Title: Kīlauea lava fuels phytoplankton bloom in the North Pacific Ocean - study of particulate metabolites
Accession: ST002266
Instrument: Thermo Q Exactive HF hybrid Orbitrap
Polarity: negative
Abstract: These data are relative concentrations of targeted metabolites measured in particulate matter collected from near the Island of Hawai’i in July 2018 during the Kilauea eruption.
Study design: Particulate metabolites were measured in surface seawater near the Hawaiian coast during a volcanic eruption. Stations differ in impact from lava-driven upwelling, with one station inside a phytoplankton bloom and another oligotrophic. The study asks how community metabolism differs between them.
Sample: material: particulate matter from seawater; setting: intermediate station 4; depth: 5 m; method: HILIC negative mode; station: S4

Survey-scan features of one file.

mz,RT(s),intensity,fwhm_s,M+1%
411.091,256,7.1e4,5,-
227.791,258,1.4e5,9,-
60.974,258,8.2e4,7,-
86.024,259,6.1e4,8,-
89.023,260,9.8e4,108,-
123.901,261,3.6e5,56,-
562.875,261,1.4e5,15,-
203.869,261,1.1e5,20,-
228.070,261,9.3e4,63,-
281.249,261,8.0e4,7,-
348.870,262,1.2e5,21,-
428.837,263,1.3e5,23,-
84.008,263,1.1e5,59,-
214.833,263,9.9e4,8,-
238.109,263,9.6e4,8,-
426.839,264,1.4e5,15,-
212.834,264,8.5e4,6,-
129.091,264,8.4e4,21,-
64.000,264,8.4e4,14,-
214.080,265,3.2e5,56,-
117.018,265,9.0e4,30,-
60.967,265,2.7e5,14,-
137.940,265,1.2e5,27,-
132.867,265,1.0e5,24,-
205.867,266,9.1e4,18,-
156.943,267,7.6e4,12,-
148.112,267,6.0e4,6,-
346.872,268,1.4e5,62,-
72.992,268,1.0e5,19,-
226.109,269,8.1e4,12,-
61.002,271,2.5e5,8,-
61.027,271,1.9e5,23,-
227.791,271,1.3e5,14,-
139.031,271,9.1e4,13,-
138.019,273,1.3e5,21,-
214.081,274,2.5e5,6,-
60.967,275,2.9e5,5,-
265.148,275,1.2e5,22,-
105.935,275,1.1e5,61,-
61.036,276,1.7e5,16,-
140.010,276,1.2e5,27,-
213.074,277,2.8e5,7,-
94.029,277,9.4e4,11,-
83.024,278,3.3e5,4,-
60.974,278,9.8e4,14,-
158.911,278,5.7e4,6,-
238.109,279,7.9e4,15,-
60.957,280,1.9e5,56,-
250.145,280,8.8e4,18,-
60.869,281,3.8e5,9,-
240.871,281,8.5e4,6,-
272.884,282,2.0e5,28,-
152.038,282,1.2e5,16,-
61.004,282,9.1e4,5,-
96.984,282,8.1e4,41,-
134.864,282,7.6e4,18,-
325.185,282,7.1e4,21,-
233.154,283,9.3e4,8,-
106.980,283,6.8e4,12,-
256.086,284,1.0e5,67,-
135.050,284,9.6e4,16,-
88.003,284,5.9e4,7,-
227.794,285,1.3e5,16,-
311.169,285,9.1e4,41,-
214.832,285,7.8e4,16,-
98.024,285,7.3e4,49,-
355.099,286,1.0e5,5,-
61.027,287,1.7e5,7,-
132.867,287,7.7e4,5,-
87.008,289,1.1e5,36,-
238.109,289,1.1e5,14,-
74.993,289,8.0e4,7,-
74.990,290,1.6e5,16,-
171.029,290,9.2e4,13,-
150.085,290,7.5e4,7,-
213.012,292,7.7e4,12,-
165.019,292,5.9e4,10,-
84.008,293,1.3e5,32,-
338.910,293,1.2e5,64,-
124.990,293,9.3e4,26,-
79.956,293,8.9e4,24,-
362.002,293,6.1e4,6,-
61.036,293,1.5e5,8,-
115.039,294,1.5e5,18,-
60.974,295,1.1e5,7,-
411.090,296,1.2e5,7,-
135.029,296,8.3e4,9,-
61.010,297,1.2e5,9,-
194.076,298,2.2e5,36,-
60.980,298,1.3e5,14,-
239.113,298,6.2e4,7,-
366.036,299,1.3e5,33,-
227.791,299,1.2e5,10,-
192.911,299,9.1e4,4,-
196.903,299,8.5e4,18,-
156.066,301,6.3e4,9,-
292.892,302,1.2e5,39,-
240.871,302,8.2e4,11,-
107.035,303,1.5e5,16,-
109.040,303,1.1e5,18,-
132.867,303,6.8e4,11,-
232.925,304,2.1e5,34,-
173.957,304,1.7e5,26,-
227.794,304,1.3e5,10,-
357.062,304,1.0e5,22,-
325.185,304,9.3e4,8,-
226.109,304,7.4e4,16,-
155.946,305,1.1e5,24,-
61.004,306,1.2e5,15,-
156.943,306,9.7e4,30,-
94.029,306,7.5e4,13,-
281.249,306,6.5e4,10,-
214.080,307,2.5e5,11,-
60.947,307,1.7e5,24,-
208.934,307,1.2e5,58,-
137.027,307,7.4e4,7,-
174.954,307,1.3e5,70,-
310.903,307,9.2e4,28,-
129.091,307,5.2e4,9,-
235.121,308,1.5e5,101,-
61.009,308,1.2e5,13,-
265.148,308,1.1e5,32,-
60.967,310,2.5e5,15,-
355.099,310,1.2e5,8,-
311.169,310,6.2e4,10,-
60.871,311,3.5e5,9,-
233.155,311,8.0e4,7,-
87.008,311,7.3e4,8,-
211.282,311,6.8e4,9,-
60.974,312,1.3e5,16,-
152.035,312,1.3e5,143,-
226.801,313,1.5e5,7,-
362.715,313,1.5e5,10,-
443.644,314,1.6e5,10,-
217.836,315,3.0e5,13,-
60.967,315,2.6e5,17,-
188.905,315,1.5e5,10,-
440.807,315,1.2e5,10,-
250.145,315,7.3e4,13,-
438.808,316,2.6e5,9,-
300.871,316,2.3e5,7,-
214.080,316,2.2e5,18,-
61.036,316,1.7e5,17,-
226.830,316,1.6e5,7,-
60.974,316,1.1e5,17,-
304.771,316,7.8e4,4,-
360.715,317,1.8e5,9,-
61.998,317,1.2e5,11,-
211.882,318,1.2e5,8,-
96.984,318,8.0e4,24,-
211.282,318,7.6e4,5,-
199.170,320,1.0e5,97,-
224.803,321,1.8e5,16,-
238.109,321,7.2e4,8,-
134.046,322,1.1e5,11,-
281.249,322,7.4e4,25,-
273.077,324,3.2e5,16,-
63.991,324,1.5e5,17,-
313.931,324,1.2e5,18,-
227.789,325,1.4e5,51,-
60.974,325,1.1e5,19,-
211.946,325,7.1e4,4,-
107.035,326,2.4e5,3,-
109.040,326,1.7e5,5,-
152.038,326,1.3e5,17,-
235.954,327,2.7e5,18,-
61.009,327,1.3e5,57,-
161.913,327,8.9e4,10,-
233.155,327,7.5e4,16,-
60.869,328,3.8e5,13,-
251.032,328,2.0e5,7,-
87.008,330,6.7e4,14,-
61.017,333,3.5e5,13,-
117.018,333,7.0e4,6,-
210.059,333,3.5e5,29,-
73.028,333,2.6e5,50,-
103.039,333,2.5e5,132,-
158.008,333,2.1e5,27,-
426.839,333,9.7e4,58,-
211.282,333,6.6e4,23,-
92.049,335,1.3e5,30,-
136.040,335,1.1e5,16,-
306.058,335,1.1e5,27,-
79.956,336,9.3e4,28,-
98.024,336,8.2e4,19,-
229.144,336,5.6e4,7,-
428.837,337,8.9e4,10,-
283.630,338,9.1e4,117,-
60.967,339,2.3e5,17,-
227.202,339,1.5e5,32,-
61.115,340,3.0e5,6,-
61.003,340,1.3e5,13,-
60.974,340,8.2e4,6,-
137.027,340,6.3e4,6,-
117.928,341,3.3e5,23,-
214.081,342,3.2e5,47,-
311.169,342,8.8e4,10,-
112.998,342,5.5e4,8,-
265.148,343,1.1e5,74,-
109.040,344,2.2e5,11,-
